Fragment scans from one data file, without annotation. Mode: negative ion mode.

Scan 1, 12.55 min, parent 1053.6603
(78.959,67), (96.969,27), (708.409,74), (768.430,659), (1035.650,83), (1053.660,999)
